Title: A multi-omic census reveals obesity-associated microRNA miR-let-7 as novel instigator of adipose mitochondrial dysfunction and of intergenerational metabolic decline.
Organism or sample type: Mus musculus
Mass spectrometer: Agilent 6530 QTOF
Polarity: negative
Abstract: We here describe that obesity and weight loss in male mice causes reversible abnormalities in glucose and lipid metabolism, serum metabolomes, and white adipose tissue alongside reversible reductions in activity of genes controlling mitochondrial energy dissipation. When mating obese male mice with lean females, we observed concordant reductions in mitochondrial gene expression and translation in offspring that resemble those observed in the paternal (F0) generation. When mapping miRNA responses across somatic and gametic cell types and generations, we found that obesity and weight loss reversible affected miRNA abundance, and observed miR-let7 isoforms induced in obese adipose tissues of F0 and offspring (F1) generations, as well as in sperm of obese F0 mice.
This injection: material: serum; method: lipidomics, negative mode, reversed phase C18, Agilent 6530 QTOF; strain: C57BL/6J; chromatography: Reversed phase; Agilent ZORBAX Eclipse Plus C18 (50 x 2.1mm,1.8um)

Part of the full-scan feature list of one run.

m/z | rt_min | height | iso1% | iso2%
1647.986 | 0.30 | 1.7e4 | 35 | -
656.883 | 0.30 | 6.0e3 | - | -
1033.988 | 0.34 | 1.1e6 | 23 | -
957.968 | 0.41 | 1.2e4 | 22 | 7
955.970 | 0.44 | 3.8e4 | 21 | -
226.978 | 0.44 | 1.1e4 | 7 | -
233.028 | 0.45 | 5.1e3 | - | -
1035.992 | 0.64 | 4.5e4 | 14 | -
248.960 | 0.64 | 1.7e4 | - | -
520.908 | 0.64 | 8.2e3 | - | -
792.858 | 0.64 | 6.3e3 | - | -
499.170 | 0.77 | 4.0e3 | - | -
851.535 | 0.79 | 1.1e4 | 49 | 15
293.179 | 0.79 | 8.2e3 | 22 | -
321.208 | 0.79 | 8.1e3 | 22 | -
365.233 | 0.79 | 6.1e3 | 27 | -
291.165 | 0.79 | 5.8e3 | - | -
827.490 | 0.79 | 5.3e3 | 53 | 48
631.403 | 0.79 | 5.2e3 | 39 | -
157.123 | 0.79 | 5.1e3 | - | -
895.559 | 0.79 | 4.7e3 | 59 | -
225.150 | 0.79 | 4.6e3 | - | -
409.258 | 0.79 | 3.7e3 | - | -
783.464 | 0.79 | 8.8e3 | 41 | 49
271.227 | 0.79 | 6.7e3 | 25 | -
587.378 | 0.79 | 5.6e3 | 42 | -
584.323 | 0.80 | 8.3e3 | 41 | 15
561.152 | 0.80 | 4.9e3 | 27 | -
239.163 | 0.80 | 4.9e3 | 19 | -
807.509 | 0.81 | 1.8e4 | 49 | 16
156.994 | 0.81 | 5.6e3 | - | -
572.322 | 0.81 | 5.4e3 | 44 | -
277.181 | 0.81 | 5.2e3 | 25 | -
763.483 | 0.83 | 2.2e4 | 45 | 14
241.181 | 0.83 | 1.2e4 | 21 | -
739.439 | 0.83 | 1.0e4 | 43 | 45
526.313 | 0.83 | 5.5e3 | 35 | -
233.153 | 0.83 | 4.6e3 | - | -
625.163 | 0.83 | 4.6e3 | - | -
323.185 | 0.83 | 3.8e3 | 31 | -
